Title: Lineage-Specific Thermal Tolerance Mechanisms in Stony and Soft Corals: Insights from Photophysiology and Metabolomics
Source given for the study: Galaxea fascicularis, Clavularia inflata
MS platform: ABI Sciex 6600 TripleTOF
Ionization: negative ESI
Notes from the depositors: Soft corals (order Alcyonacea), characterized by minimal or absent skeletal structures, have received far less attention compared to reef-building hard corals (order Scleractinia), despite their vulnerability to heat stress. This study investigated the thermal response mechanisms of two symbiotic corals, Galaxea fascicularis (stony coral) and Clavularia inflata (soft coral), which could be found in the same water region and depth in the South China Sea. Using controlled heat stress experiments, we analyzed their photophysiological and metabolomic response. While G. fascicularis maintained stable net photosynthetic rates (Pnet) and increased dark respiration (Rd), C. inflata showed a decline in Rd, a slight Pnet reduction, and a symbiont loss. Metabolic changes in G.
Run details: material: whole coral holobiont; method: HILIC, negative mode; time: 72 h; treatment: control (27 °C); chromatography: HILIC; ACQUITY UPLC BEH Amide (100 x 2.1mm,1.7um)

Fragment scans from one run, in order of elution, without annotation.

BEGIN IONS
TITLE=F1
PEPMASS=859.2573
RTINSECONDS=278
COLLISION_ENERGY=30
728.1725 9
728.2095 100
841.2875 17
859.2619 13
END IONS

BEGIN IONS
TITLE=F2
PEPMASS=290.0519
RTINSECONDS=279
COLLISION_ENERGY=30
46.9960 66
59.0159 70
61.9877 16
130.0902 34
138.0357 35
148.0431 92
153.9984 100
180.0161 54
226.0314 45
END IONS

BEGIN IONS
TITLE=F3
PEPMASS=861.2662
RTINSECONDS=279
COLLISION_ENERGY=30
730.2020 100
END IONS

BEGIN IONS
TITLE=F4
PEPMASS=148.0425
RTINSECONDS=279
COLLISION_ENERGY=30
46.9963 100
END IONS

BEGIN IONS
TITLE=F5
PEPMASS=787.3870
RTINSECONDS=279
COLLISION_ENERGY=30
253.0946 4
397.1351 10
415.1446 7
415.1661 3
559.1837 100
559.2577 8
577.1900 42
625.3562 6
784.8846 8
END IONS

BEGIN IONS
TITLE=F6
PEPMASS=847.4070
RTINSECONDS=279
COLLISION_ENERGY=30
397.1251 2
559.1866 11
577.1989 4
625.3464 3
787.3957 100
END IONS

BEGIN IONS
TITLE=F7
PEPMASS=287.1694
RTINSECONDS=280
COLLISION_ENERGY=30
61.9883 63
112.0910 51
115.0892 52
131.0803 73
131.0873 18
143.0115 96
243.0069 100
245.1505 50
END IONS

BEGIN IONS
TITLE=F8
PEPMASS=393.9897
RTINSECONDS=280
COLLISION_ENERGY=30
59.0144 15
209.0452 73
235.9978 19
251.9850 100
END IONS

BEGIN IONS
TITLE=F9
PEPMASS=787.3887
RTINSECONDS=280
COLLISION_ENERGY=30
397.1319 3
415.1426 4
559.1760 15
559.1946 27
559.2794 1
577.1909 13
625.3037 1
625.3398 2
625.3622 2
787.3968 100
END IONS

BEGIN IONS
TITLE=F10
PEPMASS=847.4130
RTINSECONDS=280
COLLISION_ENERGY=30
559.1870 11
577.1981 3
787.3980 100
END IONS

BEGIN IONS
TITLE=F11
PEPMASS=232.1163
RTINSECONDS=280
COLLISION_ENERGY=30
59.0140 100
59.0190 26
172.1004 27
END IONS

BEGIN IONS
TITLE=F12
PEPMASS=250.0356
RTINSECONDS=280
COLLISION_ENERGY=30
79.9533 42
94.0315 46
112.0487 100
END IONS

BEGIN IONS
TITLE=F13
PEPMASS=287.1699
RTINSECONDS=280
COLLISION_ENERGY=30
131.0811 27
201.1583 100
END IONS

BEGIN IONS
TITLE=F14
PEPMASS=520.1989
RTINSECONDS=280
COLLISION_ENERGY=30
61.9883 32
154.0222 100
END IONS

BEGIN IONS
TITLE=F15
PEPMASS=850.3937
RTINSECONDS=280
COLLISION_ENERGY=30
790.4078 100
850.4056 31
END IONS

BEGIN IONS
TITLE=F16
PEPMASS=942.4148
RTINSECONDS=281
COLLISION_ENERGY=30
154.0171 73
942.4125 100
END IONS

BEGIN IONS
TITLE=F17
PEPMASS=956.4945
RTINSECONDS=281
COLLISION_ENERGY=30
956.5098 100
END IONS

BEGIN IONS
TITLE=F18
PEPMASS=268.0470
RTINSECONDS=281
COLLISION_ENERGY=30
61.9921 100
196.0295 71
250.0416 80
END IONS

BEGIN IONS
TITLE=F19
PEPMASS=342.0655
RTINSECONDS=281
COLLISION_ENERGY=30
154.0164 100
END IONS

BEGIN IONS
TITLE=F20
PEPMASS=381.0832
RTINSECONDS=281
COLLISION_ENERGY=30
72.9915 100
216.9985 86
260.9659 95
END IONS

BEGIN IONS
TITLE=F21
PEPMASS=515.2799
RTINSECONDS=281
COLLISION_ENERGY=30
154.0220 38
485.2693 100
END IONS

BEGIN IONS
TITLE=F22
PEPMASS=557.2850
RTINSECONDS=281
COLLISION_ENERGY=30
513.2673 100
END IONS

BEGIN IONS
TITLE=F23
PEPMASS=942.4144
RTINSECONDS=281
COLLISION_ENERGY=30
154.0145 100
END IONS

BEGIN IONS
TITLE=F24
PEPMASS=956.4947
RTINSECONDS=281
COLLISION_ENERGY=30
956.4778 84
956.5184 100
956.5612 10
END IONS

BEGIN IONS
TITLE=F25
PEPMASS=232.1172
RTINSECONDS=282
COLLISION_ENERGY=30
59.0138 100
END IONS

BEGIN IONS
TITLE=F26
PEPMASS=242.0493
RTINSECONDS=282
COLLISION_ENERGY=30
61.9883 100
END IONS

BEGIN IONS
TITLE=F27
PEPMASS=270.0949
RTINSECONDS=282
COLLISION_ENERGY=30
178.0819 100
END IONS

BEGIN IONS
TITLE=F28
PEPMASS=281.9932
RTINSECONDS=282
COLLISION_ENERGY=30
61.9877 100
79.9589 63
124.0071 47
154.0186 70
END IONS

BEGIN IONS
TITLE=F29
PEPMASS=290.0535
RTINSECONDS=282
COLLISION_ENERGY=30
46.9952 66
116.9252 35
148.0432 39
153.9863 100
154.0208 30
END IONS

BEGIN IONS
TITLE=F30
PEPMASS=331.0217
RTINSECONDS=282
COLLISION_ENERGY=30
154.0179 100
END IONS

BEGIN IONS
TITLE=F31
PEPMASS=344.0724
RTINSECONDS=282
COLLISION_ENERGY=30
59.0153 100
60.0149 14
124.0086 10
158.0383 18
201.0261 59
202.0225 20
202.0379 26
END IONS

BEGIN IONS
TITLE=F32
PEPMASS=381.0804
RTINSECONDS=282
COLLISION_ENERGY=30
59.0146 19
72.9916 85
91.0046 24
145.0128 30
260.9614 100
END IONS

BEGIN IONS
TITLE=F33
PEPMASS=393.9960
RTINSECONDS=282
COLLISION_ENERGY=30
59.0130 10
154.0177 86
251.9803 100
END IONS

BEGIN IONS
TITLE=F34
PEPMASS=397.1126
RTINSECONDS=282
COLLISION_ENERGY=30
154.0125 100
217.0068 71
254.9573 26
END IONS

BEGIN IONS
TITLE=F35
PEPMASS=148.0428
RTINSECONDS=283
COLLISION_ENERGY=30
46.9963 100
END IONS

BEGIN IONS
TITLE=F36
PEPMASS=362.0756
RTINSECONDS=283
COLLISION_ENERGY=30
59.0158 90
72.9925 100
END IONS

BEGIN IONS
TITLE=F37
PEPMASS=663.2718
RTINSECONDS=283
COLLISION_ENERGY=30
378.1420 1
504.1866 19
530.2010 2
663.2764 100
END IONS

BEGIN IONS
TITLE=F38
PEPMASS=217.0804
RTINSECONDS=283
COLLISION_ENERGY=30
59.0141 100
156.9823 18
END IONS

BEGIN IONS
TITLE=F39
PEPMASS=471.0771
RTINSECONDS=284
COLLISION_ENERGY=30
61.9882 17
243.1387 100
375.0843 83
END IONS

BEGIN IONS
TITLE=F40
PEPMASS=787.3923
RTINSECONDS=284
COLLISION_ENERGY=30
415.1495 4
559.1864 59
577.1772 5
577.1987 6
787.3942 100
END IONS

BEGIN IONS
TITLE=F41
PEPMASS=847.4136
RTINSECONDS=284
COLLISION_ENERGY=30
559.1843 16
577.1823 4
787.3965 100
END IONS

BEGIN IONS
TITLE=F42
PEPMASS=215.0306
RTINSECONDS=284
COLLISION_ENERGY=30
59.0143 100
130.9483 60
END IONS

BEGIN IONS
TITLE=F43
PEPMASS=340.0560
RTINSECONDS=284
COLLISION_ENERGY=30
61.9882 45
248.9608 91
248.9832 100
END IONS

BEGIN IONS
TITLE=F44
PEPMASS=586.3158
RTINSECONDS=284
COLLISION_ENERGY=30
300.1649 11
542.2874 98
568.3062 10
586.3221 100
END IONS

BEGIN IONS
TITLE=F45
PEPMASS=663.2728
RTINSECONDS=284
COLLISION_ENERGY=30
87.0112 5
504.1790 100
619.2446 42
END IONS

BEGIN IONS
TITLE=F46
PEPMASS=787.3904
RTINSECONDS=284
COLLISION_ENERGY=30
397.1317 21
559.1858 100
577.1981 59
787.3985 87
END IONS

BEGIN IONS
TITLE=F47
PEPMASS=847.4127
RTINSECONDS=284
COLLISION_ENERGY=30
559.1670 4
559.1869 25
559.2057 20
577.2025 18
787.3697 21
787.4019 100
END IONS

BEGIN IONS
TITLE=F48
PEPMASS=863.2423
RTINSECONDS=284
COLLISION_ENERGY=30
845.2432 3
863.2430 100
END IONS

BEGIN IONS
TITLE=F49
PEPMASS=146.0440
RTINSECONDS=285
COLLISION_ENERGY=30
74.0262 100
END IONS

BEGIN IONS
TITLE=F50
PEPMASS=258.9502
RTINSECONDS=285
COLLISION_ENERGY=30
74.0051 40
98.9946 94
101.0231 47
112.9370 100
117.0048 51
END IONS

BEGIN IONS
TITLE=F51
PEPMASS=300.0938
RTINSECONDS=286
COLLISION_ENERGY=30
43.0217 29
59.0157 88
61.9913 100
71.0132 86
124.0132 98
169.0386 38
185.0303 100
217.9530 65
END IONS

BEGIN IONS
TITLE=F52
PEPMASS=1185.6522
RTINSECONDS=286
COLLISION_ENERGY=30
1185.6689 100
1185.7600 2
END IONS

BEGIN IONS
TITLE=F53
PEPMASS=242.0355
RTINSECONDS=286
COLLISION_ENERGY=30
61.9888 100
END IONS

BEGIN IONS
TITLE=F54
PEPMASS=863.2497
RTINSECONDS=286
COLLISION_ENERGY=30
61.9859 2
787.2272 3
845.2469 17
845.3265 11
863.2585 100
END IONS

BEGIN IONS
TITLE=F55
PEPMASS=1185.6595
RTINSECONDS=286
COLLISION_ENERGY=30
931.3865 1
957.4247 1
975.4656 1
975.5073 1
1185.6619 100
END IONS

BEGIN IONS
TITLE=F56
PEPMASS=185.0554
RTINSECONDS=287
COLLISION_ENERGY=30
82.0312 100
98.0231 27
END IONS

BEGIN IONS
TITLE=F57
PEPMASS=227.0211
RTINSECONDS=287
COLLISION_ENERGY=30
85.0273 47
140.9795 100
166.9867 44
END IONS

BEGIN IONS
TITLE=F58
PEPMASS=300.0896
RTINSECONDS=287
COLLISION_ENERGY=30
59.0148 100
61.9896 22
71.0153 54
100.9730 28
141.0386 33
159.9805 28
173.9664 29
174.0208 29
185.0273 45
217.0055 16
END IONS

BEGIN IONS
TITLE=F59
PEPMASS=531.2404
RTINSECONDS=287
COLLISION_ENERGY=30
244.1329 1
312.1391 1
372.1855 19
457.2433 2
469.2018 9
483.1073 2
487.2194 45
487.2566 5
513.2189 3
531.2437 100
END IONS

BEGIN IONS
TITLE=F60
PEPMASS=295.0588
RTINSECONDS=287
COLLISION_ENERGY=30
59.0163 1
80.9661 4
96.0442 1
96.0486 1
136.9898 10
154.0170 9
157.0596 4
158.0415 3
197.0928 2
295.0604 100
END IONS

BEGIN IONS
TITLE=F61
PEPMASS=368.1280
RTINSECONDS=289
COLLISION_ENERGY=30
114.0240 27
158.0305 23
170.0434 24
188.0569 40
206.0713 100
247.0656 29
248.0697 69
248.0835 55
308.0742 64
308.0918 51
END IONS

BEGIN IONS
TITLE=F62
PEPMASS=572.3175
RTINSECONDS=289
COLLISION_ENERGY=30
128.0364 2
298.1430 8
342.1551 9
485.2672 7
510.2919 11
528.3007 45
542.2961 7
554.3226 30
572.3233 100
END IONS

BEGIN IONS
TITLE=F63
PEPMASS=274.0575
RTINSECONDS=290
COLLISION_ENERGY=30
59.0151 13
61.9899 41
116.0694 63
141.0658 100
141.0805 14
144.9773 14
156.0795 22
212.0248 8
END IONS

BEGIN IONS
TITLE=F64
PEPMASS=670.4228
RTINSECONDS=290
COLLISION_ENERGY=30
521.3133 1
626.3679 3
626.4000 24
670.4200 100
END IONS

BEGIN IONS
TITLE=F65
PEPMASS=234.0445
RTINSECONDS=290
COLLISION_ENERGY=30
59.0117 67
60.9940 68
60.9971 45
94.0287 58
155.9484 100
173.9618 53
END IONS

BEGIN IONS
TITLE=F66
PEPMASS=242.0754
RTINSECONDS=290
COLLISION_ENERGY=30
61.9888 100
END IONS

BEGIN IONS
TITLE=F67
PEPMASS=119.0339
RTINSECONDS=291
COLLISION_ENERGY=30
59.0142 100
END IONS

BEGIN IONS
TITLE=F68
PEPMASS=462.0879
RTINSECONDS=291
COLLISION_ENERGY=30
116.0700 11
240.9997 13
462.0850 100
END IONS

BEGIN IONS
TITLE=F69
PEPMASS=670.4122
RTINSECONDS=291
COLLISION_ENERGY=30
626.3793 64
626.4070 100
END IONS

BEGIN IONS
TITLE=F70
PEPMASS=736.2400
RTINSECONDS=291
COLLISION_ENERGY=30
626.2834 12
658.2814 28
662.2461 16
670.2782 6
692.2558 16
736.2462 100
END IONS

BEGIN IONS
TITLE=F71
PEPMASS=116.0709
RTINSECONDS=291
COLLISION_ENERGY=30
99.9273 100
END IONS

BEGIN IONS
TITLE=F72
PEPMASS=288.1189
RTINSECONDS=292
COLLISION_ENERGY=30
74.0249 100
130.0930 40
172.1093 76
END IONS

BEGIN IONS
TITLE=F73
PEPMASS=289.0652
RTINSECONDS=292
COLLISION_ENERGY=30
61.9898 100
END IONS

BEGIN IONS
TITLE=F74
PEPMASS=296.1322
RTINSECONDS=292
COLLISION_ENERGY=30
59.0140 15
89.0231 5
116.0735 100
END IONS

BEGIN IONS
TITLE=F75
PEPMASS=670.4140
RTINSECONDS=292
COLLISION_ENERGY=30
626.3740 6
626.3986 50
670.4186 100
END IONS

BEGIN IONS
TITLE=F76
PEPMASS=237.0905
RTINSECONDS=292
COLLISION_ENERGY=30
59.0130 4
61.9906 19
75.9663 8
79.9584 13
116.9287 15
134.9603 13
158.9617 100
174.0469 5
176.9686 20
237.0923 35
END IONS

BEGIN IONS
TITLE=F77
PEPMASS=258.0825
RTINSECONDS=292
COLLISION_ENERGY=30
61.9866 18
116.0725 100
116.0814 25
196.0520 49
END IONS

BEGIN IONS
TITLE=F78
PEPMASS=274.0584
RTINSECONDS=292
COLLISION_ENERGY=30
98.9765 18
116.0688 100
142.9678 32
188.0278 12
END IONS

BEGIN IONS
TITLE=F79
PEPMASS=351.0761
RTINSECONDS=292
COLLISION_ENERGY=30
59.0155 24
61.9892 24
156.9766 10
248.9786 37
258.1038 100
317.0889 28
351.0765 58
END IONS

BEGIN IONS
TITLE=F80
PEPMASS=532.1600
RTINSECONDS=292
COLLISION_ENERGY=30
61.8000 7
61.9898 100
END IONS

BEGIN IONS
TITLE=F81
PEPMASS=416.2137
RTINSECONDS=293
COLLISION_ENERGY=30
130.0630 20
144.0747 10
214.1592 19
355.1511 33
372.1776 38
372.1917 100
END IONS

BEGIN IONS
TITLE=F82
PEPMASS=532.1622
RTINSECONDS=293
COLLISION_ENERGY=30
61.9880 100
514.2308 7
END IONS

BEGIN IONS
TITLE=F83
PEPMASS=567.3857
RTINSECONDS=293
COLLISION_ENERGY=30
59.0157 1
242.1525 8
565.5734 3
567.3875 100
END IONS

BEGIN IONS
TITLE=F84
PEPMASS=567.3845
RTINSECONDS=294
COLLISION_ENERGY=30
61.9883 2
116.0742 1
128.0377 3
242.1423 1
242.1517 3
249.0582 2
567.3851 100
END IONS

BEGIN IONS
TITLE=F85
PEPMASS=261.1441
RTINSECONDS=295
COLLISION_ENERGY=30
59.0130 100
61.9894 18
80.9199 69
102.0543 66
141.0097 73
180.9436 21
200.9891 11
END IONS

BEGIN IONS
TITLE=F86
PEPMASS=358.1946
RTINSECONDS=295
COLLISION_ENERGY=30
59.0120 16
61.9908 38
115.0391 30
140.0640 16
166.0842 9
235.1802 43
240.9667 11
323.1399 25
323.1559 100
323.1669 25
END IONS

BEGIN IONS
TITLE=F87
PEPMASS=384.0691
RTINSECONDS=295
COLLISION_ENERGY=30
59.0157 10
61.9914 100
END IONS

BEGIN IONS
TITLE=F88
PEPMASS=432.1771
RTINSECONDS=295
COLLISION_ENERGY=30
189.0714 17
241.0625 100
241.1225 94
274.0638 7
END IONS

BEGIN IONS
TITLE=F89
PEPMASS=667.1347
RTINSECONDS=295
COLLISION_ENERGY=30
667.1407 100
667.2325 1
END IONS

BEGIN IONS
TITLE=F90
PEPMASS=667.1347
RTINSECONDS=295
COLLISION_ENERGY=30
667.1432 100
END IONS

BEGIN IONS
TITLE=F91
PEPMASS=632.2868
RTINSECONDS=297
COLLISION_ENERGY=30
265.1467 100
588.2863 7
632.2918 16
END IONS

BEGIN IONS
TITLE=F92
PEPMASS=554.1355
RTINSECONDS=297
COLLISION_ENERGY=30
125.0345 72
134.0451 19
428.0894 100
END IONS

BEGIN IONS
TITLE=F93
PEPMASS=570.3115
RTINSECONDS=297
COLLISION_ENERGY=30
301.1332 9
415.2393 19
570.3066 100
END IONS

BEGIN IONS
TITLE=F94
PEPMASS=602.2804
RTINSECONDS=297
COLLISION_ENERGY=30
116.0730 2
510.2184 17
584.2496 35
602.2836 100
END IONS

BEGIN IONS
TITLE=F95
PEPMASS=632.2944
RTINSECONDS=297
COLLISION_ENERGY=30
265.1445 100
632.2892 23
END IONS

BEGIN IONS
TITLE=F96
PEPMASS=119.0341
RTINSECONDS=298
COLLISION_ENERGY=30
59.0151 100
END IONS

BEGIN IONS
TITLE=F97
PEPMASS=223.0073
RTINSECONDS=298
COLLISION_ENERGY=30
43.0011 34
59.0134 29
61.9898 13
76.9688 11
90.9692 41
100.9733 12
102.9686 6
120.9757 100
138.9907 7
186.9065 17
END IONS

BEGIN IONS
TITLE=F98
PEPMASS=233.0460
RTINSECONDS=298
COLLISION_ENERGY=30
59.0140 39
101.0073 10
131.0132 65
136.9365 100
154.9407 16
154.9470 96
196.9704 9
END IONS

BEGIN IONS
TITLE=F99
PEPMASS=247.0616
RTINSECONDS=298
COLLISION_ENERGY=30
42.9999 31
61.0126 19
83.0135 100
83.0184 35
END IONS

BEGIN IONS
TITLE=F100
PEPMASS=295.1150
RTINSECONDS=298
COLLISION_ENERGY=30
42.9993 7
59.0140 24
251.0474 33
251.1263 100
END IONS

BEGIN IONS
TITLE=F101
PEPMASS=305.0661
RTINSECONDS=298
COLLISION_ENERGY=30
59.0127 87
131.0197 71
146.9709 100
END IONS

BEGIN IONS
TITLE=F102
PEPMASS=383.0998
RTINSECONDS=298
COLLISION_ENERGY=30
57.0476 34
61.9920 70
126.0301 100
197.0916 63
END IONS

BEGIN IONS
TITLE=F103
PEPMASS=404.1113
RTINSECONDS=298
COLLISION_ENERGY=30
142.0470 100
END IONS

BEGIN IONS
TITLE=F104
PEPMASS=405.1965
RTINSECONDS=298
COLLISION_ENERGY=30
59.0161 8
200.1451 38
240.9619 28
257.1660 23
268.1265 12
301.1466 55
313.1515 19
331.1597 100
END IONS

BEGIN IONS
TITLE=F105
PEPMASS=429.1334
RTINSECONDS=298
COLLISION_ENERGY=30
61.9886 100
END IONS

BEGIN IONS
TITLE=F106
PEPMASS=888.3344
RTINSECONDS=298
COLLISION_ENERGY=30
888.3102 10
888.3529 100
END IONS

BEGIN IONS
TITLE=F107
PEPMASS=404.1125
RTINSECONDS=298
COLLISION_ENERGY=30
142.0486 100
201.0296 40
END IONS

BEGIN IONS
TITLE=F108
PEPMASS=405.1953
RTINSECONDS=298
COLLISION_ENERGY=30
59.0148 19
74.0286 9
256.1404 8
257.1666 12
301.1490 43
304.1434 4
331.1552 100
END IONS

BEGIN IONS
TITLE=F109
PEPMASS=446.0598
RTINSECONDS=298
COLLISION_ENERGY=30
59.0129 98
61.9860 100
END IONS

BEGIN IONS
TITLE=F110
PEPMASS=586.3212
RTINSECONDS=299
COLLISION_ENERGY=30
61.9909 3
114.0546 9
556.3202 21
586.3165 100
END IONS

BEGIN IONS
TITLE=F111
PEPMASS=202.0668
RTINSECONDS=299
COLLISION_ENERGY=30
59.0148 100
60.0183 6
END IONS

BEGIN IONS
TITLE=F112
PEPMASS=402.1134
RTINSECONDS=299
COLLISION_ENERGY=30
59.0142 26
61.9881 36
83.0131 21
142.0515 100
END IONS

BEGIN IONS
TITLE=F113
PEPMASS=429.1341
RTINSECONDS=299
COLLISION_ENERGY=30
61.9887 100
END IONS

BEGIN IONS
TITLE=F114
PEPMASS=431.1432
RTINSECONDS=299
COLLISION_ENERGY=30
59.0141 29
61.9888 100
63.9912 37
112.0425 13
387.2068 49
END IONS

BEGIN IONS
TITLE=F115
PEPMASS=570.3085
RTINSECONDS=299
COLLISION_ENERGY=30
442.2651 23
570.3025 100
END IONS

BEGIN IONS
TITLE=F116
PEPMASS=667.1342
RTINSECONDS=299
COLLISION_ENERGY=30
457.2159 1
665.0334 1
667.1392 100
END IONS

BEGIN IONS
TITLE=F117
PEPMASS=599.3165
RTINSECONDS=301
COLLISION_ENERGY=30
599.3063 100
599.3609 7
END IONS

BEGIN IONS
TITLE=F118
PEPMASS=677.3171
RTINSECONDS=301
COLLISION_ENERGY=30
61.9898 8
116.0731 26
598.2346 35
614.3794 24
615.2737 83
633.2916 24
659.2921 37
659.3133 43
659.3298 62
677.3137 100
END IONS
